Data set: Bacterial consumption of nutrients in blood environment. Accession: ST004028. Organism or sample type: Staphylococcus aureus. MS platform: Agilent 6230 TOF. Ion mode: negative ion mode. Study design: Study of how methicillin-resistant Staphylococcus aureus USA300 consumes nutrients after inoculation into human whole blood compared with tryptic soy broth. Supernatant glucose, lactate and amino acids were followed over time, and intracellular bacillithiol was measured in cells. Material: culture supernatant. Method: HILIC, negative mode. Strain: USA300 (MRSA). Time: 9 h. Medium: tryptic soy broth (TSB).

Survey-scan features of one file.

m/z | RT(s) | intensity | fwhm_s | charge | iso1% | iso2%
327.094 | 565 | 5.4e3 | 11 | - | - | -
333.139 | 566 | 3.9e4 | 10 | 1 | 17 | -
309.099 | 566 | 5.4e3 | 8 | - | - | -
369.117 | 567 | 3.5e4 | 8 | - | - | -
259.103 | 567 | 2.9e4 | 9 | 1 | 17 | -
555.245 | 567 | 1.9e4 | 11 | 1 | 31 | -
295.073 | 568 | 3.8e4 | 5 | - | - | -
576.268 | 568 | 3.3e4 | 12 | 1 | 36 | 15
333.078 | 568 | 2.0e4 | 12 | 1 | 18 | -
297.077 | 568 | 1.5e4 | 9 | - | - | -
704.301 | 568 | 5.6e3 | 12 | - | - | -
417.122 | 569 | 2.3e4 | 9 | - | - | -
371.121 | 569 | 2.0e4 | 10 | - | - | -
401.075 | 569 | 8.4e3 | 8 | - | - | -
448.168 | 569 | 6.7e3 | 6 | - | - | -
361.090 | 569 | 5.5e3 | 7 | - | - | -
635.247 | 570 | 3.5e4 | 10 | 1 | 34 | 15
620.216 | 570 | 3.3e4 | 9 | 1 | 33 | 11
884.399 | 570 | 2.9e4 | 10 | 1 | 47 | 17
531.195 | 570 | 2.7e4 | 6 | 1 | 31 | -
328.089 | 570 | 1.5e4 | 7 | - | - | -
569.232 | 570 | 1.4e4 | 6 | - | - | -
584.302 | 570 | 1.3e4 | 11 | 1 | 38 | -
906.381 | 570 | 1.2e4 | 11 | 1 | 54 | -
642.203 | 570 | 1.2e4 | 8 | - | - | -
366.126 | 570 | 1.1e4 | 6 | - | - | -
873.346 | 570 | 9.5e3 | 9 | 1 | 53 | 47
651.222 | 570 | 9.3e3 | 10 | - | - | -
323.059 | 570 | 9.1e3 | 6 | - | - | -
499.224 | 570 | 7.8e3 | 6 | - | - | -
644.247 | 570 | 7.7e3 | 12 | 1 | 54 | -
928.362 | 570 | 6.6e3 | 12 | 1 | 46 | -
589.301 | 570 | 6.5e3 | 11 | - | - | -
654.292 | 570 | 6.1e3 | 18 | - | - | -
879.368 | 570 | 6.1e3 | 6 | - | - | -
385.168 | 570 | 5.9e3 | 6 | - | - | -
585.225 | 570 | 5.6e3 | 8 | - | - | -
719.205 | 570 | 5.4e3 | 11 | - | - | -
771.219 | 570 | 5.3e3 | 9 | - | - | -
418.132 | 570 | 5.3e3 | 7 | - | - | -
824.381 | 571 | 1.6e4 | 8 | 1 | 43 | -
851.362 | 571 | 1.4e4 | 9 | 1 | 47 | 25
976.546 | 571 | 8.2e3 | 14 | 1 | 64 | -
525.182 | 571 | 8.2e3 | 12 | - | - | -
703.234 | 571 | 7.6e3 | 11 | - | - | -
563.228 | 571 | 6.3e3 | 9 | - | - | -
522.230 | 572 | 1.7e4 | 9 | 1 | 32 | -
438.232 | 572 | 6.4e3 | 12 | 1 | 36 | -
693.206 | 572 | 5.9e3 | 12 | - | - | -
370.122 | 574 | 3.7e4 | 11 | - | - | -
495.299 | 574 | 5.9e3 | 42 | - | - | -
324.115 | 575 | 2.3e4 | 10 | - | - | -
513.265 | 575 | 1.6e4 | 6 | - | - | -
516.211 | 575 | 1.3e4 | 10 | 1 | 29 | -
433.118 | 575 | 1.0e4 | 12 | - | - | -
464.221 | 575 | 5.5e3 | 6 | - | - | -
490.240 | 576 | 2.3e4 | 8 | 1 | 35 | -
387.112 | 576 | 1.7e4 | 10 | 1 | 22 | -
314.088 | 576 | 1.5e4 | 8 | - | - | -
392.105 | 576 | 1.1e4 | 11 | - | - | -
455.100 | 576 | 7.4e3 | 14 | - | - | -
283.101 | 576 | 6.6e3 | 23 | - | - | -
354.099 | 576 | 5.5e3 | 6 | - | - | -
581.217 | 577 | 1.3e4 | 10 | - | - | -
579.206 | 577 | 1.1e4 | 11 | - | - | -
382.108 | 577 | 6.1e3 | 8 | - | - | -
598.244 | 577 | 5.6e3 | 7 | - | - | -
468.177 | 577 | 5.5e3 | 14 | - | - | -
377.084 | 578 | 1.2e4 | 11 | 1 | 23 | -
445.069 | 578 | 5.8e3 | 10 | - | - | -
116.927 | 580 | 1.4e4 | 118 | - | - | -
235.075 | 580 | 1.2e4 | 10 | - | - | -
469.189 | 581 | 5.8e3 | 11 | - | - | -
571.197 | 582 | 4.2e4 | 8 | 1 | 21 | 7
445.186 | 582 | 3.9e4 | 19 | 1 | 27 | 13
322.077 | 582 | 3.2e4 | 24 | - | - | -
787.313 | 582 | 2.4e4 | 8 | 1 | 34 | 13
810.435 | 582 | 2.4e4 | 13 | 1 | 49 | -
420.172 | 582 | 1.4e4 | 13 | 1 | 26 | -
639.182 | 582 | 1.1e4 | 11 | 1 | 26 | -
809.295 | 582 | 8.8e3 | 9 | 1 | 41 | -
629.154 | 582 | 8.8e3 | 8 | 1 | 44 | 41
831.275 | 582 | 8.1e3 | 10 | 1 | 46 | -
587.171 | 582 | 6.1e3 | 7 | - | - | -
491.183 | 583 | 8.5e3 | 10 | - | - | -
325.088 | 583 | 6.6e3 | 8 | - | - | -
707.168 | 583 | 6.1e3 | 10 | - | - | -
476.197 | 584 | 7.0e3 | 39 | - | - | -
447.001 | 584 | 6.5e3 | 37 | - | - | -
311.025 | 584 | 6.1e3 | 34 | - | - | -
881.473 | 585 | 1.3e4 | 15 | 1 | 50 | 18
600.296 | 585 | 8.3e3 | 12 | 1 | 35 | -
461.202 | 585 | 6.5e3 | 10 | - | - | -
323.081 | 585 | 5.5e3 | 11 | - | - | -
253.093 | 586 | 1.8e4 | 18 | 1 | 17 | -
111.866 | 586 | 7.3e3 | 17 | - | - | -
333.029 | 587 | 2.0e4 | 26 | 1 | 27 | -
207.087 | 587 | 1.1e4 | 20 | - | - | -
565.162 | 587 | 5.6e3 | 23 | - | - | -
475.193 | 588 | 2.6e4 | 36 | - | - | -
1135.552 | 588 | 1.2e4 | 15 | 1 | 68 | 57
343.162 | 588 | 8.4e3 | 9 | - | - | -
1145.582 | 588 | 6.6e3 | 14 | 1 | 69 | -
208.932 | 588 | 6.4e3 | 9 | - | - | -
499.174 | 591 | 6.8e3 | 21 | - | - | -
1037.993 | 592 | 7.3e3 | 52 | - | - | -
251.084 | 592 | 6.5e3 | 6 | - | - | -
280.111 | 594 | 3.3e4 | 21 | 1 | 16 | -
297.098 | 594 | 2.1e4 | 30 | 1 | 22 | -
323.133 | 594 | 1.3e4 | 20 | - | - | -
755.357 | 594 | 1.1e4 | 14 | 1 | 45 | -
350.100 | 594 | 9.8e3 | 23 | - | - | -
777.338 | 594 | 5.4e3 | 13 | 1 | 46 | -
474.204 | 595 | 7.9e3 | 36 | - | - | -
614.225 | 595 | 5.3e3 | 10 | - | - | -
555.258 | 596 | 7.2e3 | 14 | 1 | 37 | -
668.304 | 596 | 6.5e3 | 22 | - | - | -
548.195 | 597 | 2.9e4 | 9 | 1 | 21 | -
570.179 | 597 | 1.0e4 | 9 | - | - | -
90.138 | 597 | 7.1e3 | 6 | - | - | -
385.133 | 598 | 9.1e3 | 13 | - | - | -
357.134 | 598 | 7.0e3 | 13 | - | - | -
318.117 | 598 | 5.6e3 | 21 | - | - | -
430.191 | 599 | 5.5e3 | 10 | - | - | -
273.075 | 600 | 4.1e4 | 14 | 1 | 13 | 31
452.250 | 600 | 1.5e4 | 9 | 1 | 32 | -
329.145 | 600 | 1.4e4 | 10 | - | - | -
238.930 | 600 | 1.1e4 | 94 | - | - | -
146.923 | 600 | 9.2e3 | 69 | - | - | -
283.102 | 600 | 7.2e3 | 10 | - | - | -
274.076 | 600 | 6.0e3 | 16 | - | - | -
300.092 | 601 | 1.1e4 | 16 | - | - | -
365.128 | 601 | 1.0e4 | 9 | - | - | -
482.188 | 601 | 8.6e3 | 6 | - | - | -
550.180 | 601 | 5.8e3 | 6 | - | - | -
573.318 | 602 | 1.5e4 | 63 | - | - | -
313.102 | 603 | 1.5e4 | 29 | - | - | -
321.120 | 603 | 7.8e3 | 7 | - | - | -
357.132 | 603 | 7.1e3 | 5 | - | - | -
389.116 | 604 | 3.8e4 | 29 | - | - | -
311.100 | 604 | 3.3e4 | 42 | - | - | -
363.144 | 604 | 1.0e4 | 21 | 1 | 27 | -
65.999 | 604 | 8.7e3 | 48 | - | - | -
390.128 | 604 | 7.5e3 | 13 | - | - | -
136.975 | 604 | 7.3e3 | 47 | - | - | -
177.065 | 604 | 6.4e3 | 41 | - | - | -
589.312 | 606 | 7.5e3 | 70 | - | - | -
137.005 | 606 | 5.6e3 | 43 | - | - | -
256.067 | 607 | 7.1e3 | 9 | - | - | -
312.102 | 607 | 6.8e3 | 42 | - | - | -
240.093 | 607 | 5.7e3 | 106 | - | - | -
836.429 | 608 | 3.4e4 | 13 | 1 | 53 | 18
904.416 | 608 | 8.0e3 | 13 | 1 | 55 | -
417.168 | 608 | 5.3e3 | 13 | - | - | -
307.066 | 609 | 4.3e4 | 13 | 1 | 17 | -
229.046 | 609 | 1.9e4 | 11 | - | - | -
431.172 | 609 | 1.1e4 | 13 | 1 | 38 | -
360.111 | 609 | 7.9e3 | 20 | - | - | -
935.519 | 610 | 1.2e4 | 10 | 1 | 62 | -
696.295 | 610 | 1.1e4 | 12 | 1 | 47 | -
335.106 | 610 | 1.0e4 | 13 | - | - | -
894.388 | 610 | 1.0e4 | 12 | - | - | -
231.045 | 610 | 6.4e3 | 12 | - | - | -
138.860 | 610 | 6.2e3 | 97 | - | - | -
686.268 | 611 | 1.5e4 | 11 | 1 | 36 | 45
447.210 | 611 | 1.5e4 | 10 | 1 | 31 | 40
239.981 | 611 | 1.1e4 | 131 | - | - | -
866.405 | 611 | 7.0e3 | 11 | 1 | 59 | -
888.388 | 611 | 6.4e3 | 13 | 1 | 53 | -
367.097 | 611 | 5.7e3 | 13 | - | - | -
413.130 | 612 | 6.6e3 | 14 | - | - | -
525.230 | 612 | 6.3e3 | 9 | - | - | -
327.058 | 612 | 6.2e3 | 9 | - | - | -
403.158 | 612 | 5.3e3 | 26 | - | - | -
393.153 | 613 | 1.6e4 | 11 | 1 | 30 | 42
252.097 | 613 | 1.3e4 | 15 | - | - | -
357.163 | 613 | 9.6e3 | 6 | - | - | -
193.074 | 613 | 6.2e3 | 21 | - | - | -
479.191 | 614 | 6.2e3 | 15 | - | - | -
477.171 | 615 | 4.7e4 | 12 | 1 | 25 | -
601.276 | 615 | 1.7e4 | 12 | 1 | 33 | -
142.978 | 615 | 1.5e4 | 95 | - | - | -
250.965 | 615 | 6.6e3 | 92 | - | - | -
380.133 | 615 | 5.5e3 | 15 | - | - | -
366.092 | 616 | 2.8e4 | 18 | - | - | -
598.282 | 616 | 2.5e4 | 10 | 1 | 39 | 10
409.182 | 616 | 1.3e4 | 14 | - | - | -
495.300 | 616 | 1.0e4 | 47 | 1 | 32 | -
133.923 | 616 | 8.7e3 | 105 | - | - | -
137.967 | 616 | 8.2e3 | 107 | - | - | -
270.089 | 616 | 7.1e3 | 13 | - | - | -
291.070 | 616 | 6.9e3 | 23 | - | - | -
290.073 | 616 | 6.7e3 | 18 | - | - | -
574.320 | 617 | 6.3e3 | 56 | - | - | -
1065.926 | 618 | 1.1e4 | 77 | 1 | 45 | -
684.255 | 618 | 7.6e3 | 11 | 1 | 47 | -
251.091 | 618 | 7.0e3 | 5 | - | - | -
365.035 | 618 | 6.0e3 | 57 | - | - | -
360.106 | 619 | 9.5e3 | 32 | 1 | 24 | -
864.395 | 619 | 5.9e3 | 9 | 1 | 43 | -
381.137 | 619 | 5.9e3 | 15 | - | - | -
694.281 | 619 | 5.6e3 | 12 | - | - | -
115.920 | 620 | 1.5e4 | 109 | - | - | -
1165.808 | 620 | 1.4e4 | 14 | 1 | 62 | 55
112.937 | 621 | 2.0e4 | 130 | - | - | -
463.183 | 621 | 1.5e4 | 19 | - | - | -
379.138 | 621 | 1.2e4 | 11 | - | - | -
218.962 | 621 | 1.1e4 | 58 | - | - | -
566.255 | 621 | 5.9e3 | 12 | 1 | 44 | -
488.984 | 621 | 5.8e3 | 67 | - | - | -
129.975 | 622 | 1.5e4 | 48 | - | - | -
327.071 | 622 | 1.3e4 | 8 | - | - | -
571.496 | 622 | 1.1e4 | 59 | - | - | -
182.029 | 622 | 1.0e4 | 57 | - | - | -
286.949 | 623 | 2.9e4 | 44 | - | - | -
349.125 | 623 | 1.2e4 | 10 | - | - | -
127.013 | 623 | 6.9e3 | 79 | - | - | -
210.967 | 624 | 4.8e4 | 63 | - | - | -
136.862 | 624 | 4.3e4 | 103 | - | - | -
92.927 | 624 | 2.5e4 | 77 | - | - | -
94.924 | 624 | 1.6e4 | 85 | - | - | -
146.964 | 624 | 1.6e4 | 28 | - | - | -
136.976 | 624 | 7.2e3 | 8 | - | - | -
208.932 | 625 | 2.7e4 | 45 | - | - | -
411.055 | 625 | 1.1e4 | 34 | 1 | 27 | -
157.009 | 625 | 1.0e4 | 67 | - | - | -
357.132 | 625 | 7.9e3 | 60 | - | - | -
251.089 | 625 | 6.4e3 | 6 | - | - | -
155.011 | 626 | 2.9e4 | 59 | - | - | -
353.009 | 626 | 1.1e4 | 44 | - | - | -
420.997 | 626 | 6.5e3 | 100 | - | - | -
124.955 | 626 | 5.6e3 | 75 | - | - | -
228.901 | 626 | 5.5e3 | 52 | - | - | -
136.886 | 627 | 3.0e4 | 86 | - | - | -
248.038 | 627 | 8.5e3 | 71 | - | - | -
331.084 | 627 | 6.0e3 | 10 | - | - | -
296.889 | 627 | 5.4e3 | 56 | - | - | -
1055.875 | 627 | 5.2e3 | 57 | - | - | -
296.054 | 628 | 1.2e4 | 23 | - | - | -
403.180 | 628 | 8.7e3 | 14 | - | - | -
186.001 | 628 | 8.0e3 | 48 | - | - | -
555.131 | 628 | 7.3e3 | 72 | - | - | -
983.993 | 628 | 6.7e3 | 152 | - | - | -
578.282 | 628 | 6.2e3 | 11 | - | - | -
201.063 | 628 | 6.0e3 | 15 | - | - | -
142.927 | 629 | 1.1e4 | 75 | - | - | -
279.081 | 629 | 9.8e3 | 19 | - | - | -
355.005 | 629 | 7.8e3 | 94 | - | - | -
160.914 | 629 | 6.7e3 | 86 | - | - | -
454.183 | 630 | 3.1e4 | 18 | 1 | 22 | 12
135.894 | 630 | 9.3e3 | 46 | - | - | -
378.161 | 630 | 8.1e3 | 11 | - | - | -
268.035 | 630 | 7.9e3 | 44 | - | - | -
351.085 | 630 | 7.1e3 | 36 | - | - | -
376.166 | 631 | 1.8e4 | 20 | - | - | -
595.143 | 631 | 1.1e4 | 11 | 1 | 32 | -
254.058 | 631 | 9.0e3 | 23 | - | - | -
176.042 | 631 | 7.0e3 | 22 | - | - | -
83.975 | 631 | 6.8e3 | 93 | - | - | -
331.080 | 631 | 5.4e3 | 25 | - | - | -
485.200 | 632 | 5.8e3 | 14 | - | - | -
252.061 | 633 | 2.2e4 | 20 | - | - | -
184.073 | 634 | 1.1e4 | 20 | - | - | -
296.979 | 634 | 7.7e3 | 50 | - | - | -
194.101 | 635 | 1.3e4 | 21 | - | - | -
174.044 | 635 | 1.0e4 | 21 | - | - | -
432.138 | 635 | 6.1e3 | 6 | - | - | -
319.127 | 635 | 5.9e3 | 9 | - | - | -
393.151 | 636 | 3.3e4 | 9 | 1 | 24 | -
958.971 | 636 | 2.4e4 | 136 | - | - | -
389.155 | 636 | 2.2e4 | 7 | - | - | -
631.250 | 636 | 2.1e4 | 8 | 1 | 35 | 23
461.140 | 636 | 6.8e3 | 7 | - | - | -
418.181 | 636 | 6.2e3 | 12 | - | - | -
391.155 | 637 | 8.6e3 | 13 | - | - | -
507.146 | 637 | 7.6e3 | 7 | - | - | -
209.972 | 637 | 7.6e3 | 63 | - | - | -
591.281 | 637 | 6.1e3 | 12 | - | - | -
398.123 | 638 | 1.5e4 | 11 | 1 | 31 | 42
741.322 | 638 | 1.0e4 | 9 | 1 | 45 | -
353.181 | 638 | 9.5e3 | 10 | - | - | -
600.245 | 638 | 5.8e3 | 10 | - | - | -
676.305 | 639 | 4.4e4 | 9 | 1 | 41 | -
362.145 | 639 | 2.8e4 | 12 | 1 | 25 | -
158.990 | 639 | 1.5e4 | 202 | - | - | -
698.286 | 639 | 7.7e3 | 8 | - | - | -
250.093 | 640 | 3.7e4 | 9 | 1 | 25 | -
665.302 | 640 | 1.1e4 | 9 | 1 | 40 | 50
734.264 | 640 | 9.2e3 | 10 | 1 | 54 | 51
618.672 | 640 | 6.2e3 | 101 | - | - | -
609.157 | 640 | 5.6e3 | 11 | 1 | 40 | -
571.130 | 641 | 1.7e4 | 8 | - | - | -
251.093 | 641 | 7.2e3 | 15 | - | - | -
959.987 | 642 | 5.7e3 | 138 | - | - | -
81.978 | 643 | 1.8e4 | 96 | - | - | -
309.154 | 643 | 8.7e3 | 10 | - | - | -
406.149 | 644 | 1.0e4 | 10 | - | - | -
162.838 | 644 | 9.8e3 | 56 | - | - | -
238.994 | 644 | 7.0e3 | 6 | - | - | -
1037.993 | 645 | 6.5e3 | 12 | - | - | -
441.209 | 645 | 6.2e3 | 14 | - | - | -
408.155 | 645 | 5.3e3 | 16 | - | - | -
566.257 | 646 | 1.2e4 | 8 | 1 | 39 | -
568.214 | 647 | 3.0e4 | 6 | 1 | 25 | 48
770.339 | 647 | 1.4e4 | 5 | 1 | 40 | -
160.841 | 647 | 1.2e4 | 55 | - | - | -
705.331 | 647 | 1.0e4 | 7 | 1 | 42 | -
590.196 | 647 | 8.1e3 | 7 | - | - | -
486.186 | 647 | 6.8e3 | 8 | - | - | -
600.229 | 647 | 6.0e3 | 7 | - | - | -
945.416 | 648 | 1.5e4 | 7 | 1 | 50 | 21
328.107 | 648 | 1.1e4 | 11 | - | - | -
350.102 | 648 | 6.8e3 | 7 | - | - | -
967.398 | 649 | 2.8e4 | 7 | 1 | 48 | 17
407.166 | 649 | 1.1e4 | 28 | - | - | -
333.084 | 649 | 7.4e3 | 10 | - | - | -
329.146 | 649 | 5.8e3 | 17 | - | - | -
310.114 | 650 | 2.7e4 | 8 | 1 | 21 | -
264.109 | 650 | 2.5e4 | 8 | 1 | 20 | -
513.222 | 650 | 1.9e4 | 6 | 1 | 28 | -
297.100 | 650 | 1.9e4 | 6 | - | - | -
768.895 | 650 | 1.1e4 | 9 | 2 | 77 | -
535.205 | 650 | 8.5e3 | 8 | - | - | -
355.062 | 650 | 7.1e3 | 6 | - | - | -
557.183 | 650 | 7.0e3 | 9 | - | - | -
429.131 | 650 | 6.7e3 | 5 | - | - | -
365.094 | 650 | 6.7e3 | 7 | - | - | -
238.984 | 650 | 6.6e3 | 32 | - | - | -
368.075 | 650 | 5.7e3 | 7 | - | - | -
358.046 | 651 | 6.4e3 | 10 | - | - | -
420.164 | 652 | 1.8e4 | 6 | 1 | 22 | -
277.106 | 653 | 2.3e4 | 9 | - | - | -
422.168 | 653 | 1.3e4 | 24 | - | - | -
279.103 | 653 | 8.1e3 | 8 | - | - | -
355.122 | 654 | 2.0e4 | 7 | - | - | -
479.228 | 654 | 1.6e4 | 7 | - | - | -
720.301 | 654 | 1.4e4 | 9 | 1 | 52 | -
90.137 | 655 | 7.9e3 | 10 | - | - | -
638.267 | 656 | 4.8e4 | 6 | 1 | 29 | 37
818.407 | 656 | 4.1e4 | 6 | 1 | 47 | 16
648.296 | 656 | 3.4e4 | 6 | 1 | 35 | 9
840.389 | 656 | 2.1e4 | 6 | 1 | 48 | 19
706.256 | 656 | 1.3e4 | 6 | 1 | 33 | 54
678.276 | 656 | 1.3e4 | 6 | 1 | 36 | -
716.283 | 656 | 1.2e4 | 6 | 1 | 40 | -
670.278 | 656 | 1.0e4 | 8 | 1 | 37 | -
1183.608 | 656 | 9.2e3 | 4 | 1 | 61 | -
774.243 | 656 | 9.0e3 | 7 | - | - | -
696.231 | 656 | 8.0e3 | 6 | - | - | -
784.269 | 656 | 7.6e3 | 6 | - | - | -
898.348 | 656 | 6.7e3 | 7 | 1 | 59 | 58
842.229 | 656 | 5.9e3 | 6 | - | - | -
697.239 | 657 | 7.3e3 | 8 | 2 | 47 | -
764.213 | 657 | 6.1e3 | 7 | 1 | 48 | 67
293.117 | 658 | 7.3e3 | 8 | - | - | -
686.257 | 658 | 6.6e3 | 5 | 2 | 82 | -
242.080 | 658 | 6.1e3 | 5 | - | - | -
291.121 | 659 | 2.0e4 | 8 | - | - | -
369.138 | 659 | 1.7e4 | 6 | - | - | -
493.242 | 659 | 9.8e3 | 7 | - | - | -
571.130 | 659 | 8.4e3 | 6 | - | - | -
500.184 | 660 | 1.2e4 | 14 | 1 | 26 | -
306.918 | 660 | 8.2e3 | 95 | - | - | -
153.972 | 660 | 6.1e3 | 27 | - | - | -
103.975 | 660 | 6.1e3 | 26 | - | - | -
433.021 | 661 | 6.1e3 | 74 | - | - | -
566.999 | 661 | 6.1e3 | 96 | - | - | -
130.956 | 662 | 1.9e4 | 75 | - | - | -
129.975 | 662 | 1.4e4 | 24 | - | - | -
441.053 | 662 | 1.3e4 | 102 | - | - | -
365.034 | 662 | 6.3e3 | 30 | - | - | -
651.345 | 663 | 1.8e4 | 6 | 1 | 48 | -
374.905 | 663 | 5.8e3 | 27 | - | - | -
248.039 | 663 | 5.4e3 | 24 | - | - | -
172.940 | 664 | 3.1e4 | 27 | - | - | -
374.068 | 664 | 3.0e4 | 26 | - | - | -
164.946 | 664 | 2.6e4 | 69 | - | - | -
363.036 | 664 | 1.4e4 | 102 | - | - | -
204.969 | 664 | 1.3e4 | 27 | - | - | -
431.024 | 664 | 1.1e4 | 99 | 1 | 22 | -
499.171 | 664 | 9.1e3 | 62 | - | - | -
270.954 | 664 | 6.7e3 | 71 | - | - | -
239.088 | 665 | 3.0e4 | 113 | - | - | -
498.174 | 665 | 1.5e4 | 61 | - | - | -
296.052 | 665 | 1.5e4 | 34 | - | - | -
357.041 | 665 | 1.4e4 | 66 | - | - | -
306.081 | 665 | 8.8e3 | 21 | - | - | -
509.041 | 665 | 8.5e3 | 99 | - | - | -
90.136 | 665 | 8.4e3 | 7 | - | - | -
126.954 | 665 | 6.9e3 | 26 | - | - | -
577.028 | 665 | 6.2e3 | 26 | - | - | -
414.998 | 665 | 5.4e3 | 19 | - | - | -
154.972 | 666 | 1.2e4 | 83 | - | - | -
1037.989 | 666 | 6.5e3 | 18 | - | - | -
307.079 | 666 | 6.1e3 | 42 | - | - | -
499.010 | 667 | 8.6e3 | 96 | - | - | -
1021.631 | 667 | 7.3e3 | 19 | - | - | -
119.946 | 668 | 2.2e4 | 35 | - | - | -
550.261 | 668 | 1.7e4 | 5 | 1 | 32 | -
375.065 | 668 | 1.5e4 | 27 | - | - | -
